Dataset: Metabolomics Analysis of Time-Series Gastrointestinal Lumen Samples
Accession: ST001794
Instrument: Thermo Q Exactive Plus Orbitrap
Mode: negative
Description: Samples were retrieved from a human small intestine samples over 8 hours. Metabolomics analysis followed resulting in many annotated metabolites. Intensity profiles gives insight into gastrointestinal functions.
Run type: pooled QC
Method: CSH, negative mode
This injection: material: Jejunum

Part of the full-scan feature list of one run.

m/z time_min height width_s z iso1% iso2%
681.5662 7.65 2.0e6 5 1 43 -
141.0154 7.65 1.6e7 3 - - -
154.9459 7.65 1.3e6 22 - - -
126.9997 7.66 1.5e6 6 - - -
212.0831 7.67 2.2e6 5 - - -
212.0161 7.68 1.4e6 7 1 10 -
141.0154 7.72 1.7e7 8 - - -
212.0197 7.72 1.3e6 12 - - -
158.9740 7.72 1.8e6 9 - - -
127.0000 7.80 1.5e6 2 - - -
127.0001 7.84 1.3e6 2 - - -
212.1278 7.85 1.2e6 2 - - -
141.0154 7.87 1.6e7 3 - - -
212.0172 7.89 1.3e6 10 - - -
127.0000 7.91 1.7e6 2 - - -
154.9459 8.03 1.3e6 4 - - -
212.0154 8.04 1.3e6 3 - - -
158.9740 8.05 1.5e6 9 - - -
126.9997 8.06 1.9e6 8 1 5 -
212.1307 8.10 1.4e6 7 - - -
141.0154 8.12 1.9e7 15 - - -
212.0645 8.14 1.7e6 18 - - -
154.9459 8.14 1.4e6 12 - - -
158.9741 8.20 1.9e6 9 - - -
141.0154 8.21 2.0e7 6 - - -
683.5818 8.21 1.3e6 4 1 45 11
212.0179 8.23 1.4e6 11 - - -
126.9997 8.24 2.0e6 8 - - -
141.0154 8.27 2.0e7 2 1 0 -
126.9997 8.31 2.1e6 4 - - -
141.0154 8.35 2.1e7 5 - - -
212.0168 8.37 1.4e6 6 - - -
126.9997 8.42 2.2e6 8 - - -
212.1293 8.42 1.4e6 12 - - -
212.1320 8.52 1.4e6 8 - - -
154.9459 8.56 1.5e6 34 - - -
126.9997 8.57 2.1e6 4 - - -
141.0154 8.60 2.3e7 18 - - -
158.9741 8.60 1.8e6 13 - - -
126.9997 8.67 2.2e6 3 - - -
158.9740 8.68 1.9e6 9 - - -
212.0184 8.77 1.4e6 19 - - -
141.0154 8.80 2.4e7 13 - - -
126.9997 8.82 2.5e6 9 - - -
158.9741 8.85 1.9e6 7 - - -
126.9997 8.86 2.6e6 4 - - -
158.9740 8.93 1.7e6 3 - - -
126.9997 8.97 2.5e6 5 1 6 -
126.9997 9.00 2.5e6 2 - - -
212.0153 9.03 1.4e6 8 - - -
126.9997 9.05 2.7e6 3 - - -
212.1291 9.07 1.4e6 10 - - -
154.9459 9.11 1.4e6 25 - - -
212.0194 9.11 1.3e6 4 - - -
212.0161 9.19 1.4e6 7 1 10 -
158.9740 9.21 1.9e6 17 - - -
212.1295 9.23 1.4e6 33 1 11 -
126.9997 9.26 3.2e6 2 - - -
158.9740 9.26 2.2e6 4 - - -
212.0199 9.28 1.3e6 3 1 12 -
154.9459 9.29 1.4e6 13 - - -
212.0160 9.31 1.4e6 5 1 11 -
212.1332 9.32 1.2e6 6 - - -
158.9740 9.34 2.2e6 5 - - -
141.0154 9.40 2.8e7 22 - - -
158.9740 9.40 2.1e6 4 1 4 -
126.9997 9.42 2.9e6 10 - - -
126.9997 9.46 3.0e6 5 - - -
158.9741 9.47 1.9e6 5 - - -
126.9997 9.57 2.9e6 4 - - -
212.0196 9.57 1.2e6 3 - - -
212.0162 9.64 1.4e6 7 - - -
126.9997 9.67 3.1e6 4 - - -
212.1334 9.70 1.2e6 6 - - -
126.9997 9.72 3.0e6 2 - - -
212.0158 9.75 1.4e6 6 - - -
158.9741 9.76 2.6e6 22 - - -
217.0019 9.80 7.3e6 277 - - -
212.1301 9.80 1.4e6 3 - - -
212.0176 9.86 1.4e6 18 1 11 -
126.9997 9.89 3.2e6 12 - - -
212.1287 9.93 1.4e6 7 - - -
158.9741 9.94 2.1e6 4 - - -
126.9997 10.00 3.2e6 6 - - -
212.1325 10.01 1.4e6 8 1 11 -
126.9997 10.05 3.3e6 2 - - -
126.9997 10.07 3.4e6 3 - - -
158.9741 10.07 2.3e6 11 - - -
212.1292 10.11 1.4e6 5 1 10 -
212.1307 10.15 1.4e6 2 - - -
212.0205 10.17 1.2e6 5 - - -
126.9997 10.18 3.6e6 14 - - -
212.1332 10.21 1.2e6 2 1 12 -
212.0164 10.22 1.4e6 8 - - -
212.1290 10.24 1.3e6 5 - - -
158.9741 10.30 2.2e6 8 - - -
126.9997 10.41 3.5e6 7 - - -
158.9741 10.41 2.3e6 3 - - -
212.1319 10.43 1.4e6 13 - - -
158.9741 10.45 2.5e6 2 - - -
212.1292 10.50 1.5e6 15 - - -
126.9997 10.52 3.6e6 6 - - -
212.0178 10.55 1.5e6 28 - - -
158.9741 10.56 2.7e6 21 - - -
126.9997 10.57 3.7e6 2 - - -
212.1328 10.73 1.3e6 4 1 11 -
491.3582 10.90 1.6e6 19 - - -
212.1283 10.90 1.4e6 9 - - -
377.2718 10.91 6.8e6 10 - - -
212.0202 10.91 1.3e6 2 - - -
158.9741 10.92 2.4e6 6 - - -
126.9997 10.93 4.1e6 9 - - -
378.2750 10.94 1.6e6 10 1 10 -
154.9459 10.95 1.4e6 147 - - -
212.0178 10.96 1.5e6 16 - - -
158.9740 11.08 2.7e6 6 - - -
126.9997 11.08 4.1e6 9 - - -
212.1275 11.09 1.2e6 6 - - -
212.1308 11.15 1.4e6 25 - - -
126.9997 11.23 3.8e6 6 - - -
126.9997 11.28 3.8e6 2 - - -
158.9741 11.28 2.5e6 9 - - -
212.0158 11.30 1.4e6 6 - - -
126.9997 11.31 4.0e6 2 - - -
126.9998 11.43 4.2e6 5 1 5 -
291.0067 11.43 1.7e6 140 - - -
212.0177 11.45 1.5e6 20 - - -
158.9741 11.53 2.5e6 2 - - -
126.9998 11.54 4.0e6 11 - - -
158.9741 11.55 2.5e6 7 - - -
299.0053 11.55 1.7e6 226 - - -
373.0095 11.68 1.8e6 103 - - -
158.9741 11.71 2.2e6 3 - - -
158.9741 11.73 2.3e6 2 - - -
126.9998 11.75 4.2e6 10 - - -
212.1289 11.75 1.6e6 8 - - -
141.0154 11.77 5.2e7 168 - - -
126.9997 11.79 4.3e6 9 - - -
464.3292 11.79 2.1e6 10 - - -
358.1503 11.79 1.8e6 13 - - -
184.0423 11.79 1.5e6 25 - - -
244.0638 11.80 2.0e6 28 - - -
212.0161 11.82 1.6e6 10 1 12 -
391.2876 11.84 4.0e7 39 1 24 -
505.3740 11.84 1.1e7 28 1 34 8
463.3270 11.84 6.5e6 15 - - -
419.3188 11.84 1.4e6 63 1 32 -
158.9741 11.85 1.9e6 2 - - -
212.0645 11.85 1.5e6 117 - - -
158.9741 11.87 2.0e6 2 - - -
212.1319 11.89 1.5e6 7 1 12 -
212.0195 11.90 1.3e6 8 - - -
126.9998 11.96 2.7e6 4 - - -
212.1290 11.97 1.5e6 19 1 11 -
126.9997 12.02 2.5e6 3 - - -
212.0200 12.07 1.2e6 2 - - -
212.1325 12.08 1.3e6 2 - - -
212.0163 12.09 1.5e6 21 - - -
143.1062 12.09 1.2e6 4 - - -
367.2430 12.14 4.1e6 44 1 20 43
126.9997 12.15 1.8e6 6 - - -
212.1322 12.19 1.4e6 6 - - -
212.1322 12.27 1.4e6 7 - - -
393.2824 12.29 3.0e6 42 - - -
126.9997 12.30 1.5e6 11 - - -
283.2634 12.36 3.9e6 41 - - -
212.0173 12.37 1.4e6 7 1 12 -
1025.9616 12.37 1.6e6 2 1 69 25
255.2322 12.40 4.1e6 42 - - -
143.1063 12.44 2.0e6 31 - - -
157.1220 12.44 1.2e6 38 - - -
212.1295 12.48 1.3e6 6 - - -
139.0056 12.49 1.2e6 16 - - -
158.9741 12.54 2.7e6 6 - - -
126.9997 12.54 1.5e6 3 - - -
211.9282 12.55 2.1e6 28 - - -
433.3343 12.56 9.2e6 31 1 29 4
293.1751 12.56 1.6e6 38 - - -
197.0475 12.65 3.2e6 35 1 5 -
288.0299 12.67 3.0e6 29 1 15 -
287.9936 12.68 3.7e6 12 1 11 -
157.0104 12.70 1.2e6 2 - - -
373.0094 12.70 1.7e7 2 1 10 2
455.0125 12.70 1.3e7 2 1 12 3
537.0154 12.70 1.1e7 2 1 15 -
126.9997 12.70 1.1e7 2 1 4 -
235.9727 12.70 1.1e7 5 1 6 -
291.0067 12.70 1.1e7 2 1 7 -
619.0186 12.70 8.2e6 2 - - -
701.0220 12.70 7.1e6 1 - - -
244.0638 12.70 4.2e6 4 1 8 3
358.9940 12.70 3.5e6 2 1 11 -
440.9968 12.70 3.4e6 2 - - -
522.9997 12.70 3.4e6 2 - - -
209.0033 12.70 3.3e6 2 - - -
783.0252 12.70 3.0e6 2 - - -
605.0029 12.70 3.0e6 2 - - -
687.0061 12.70 2.7e6 2 - - -
166.0316 12.70 1.9e6 4 - - -
276.9909 12.70 1.7e6 2 - - -
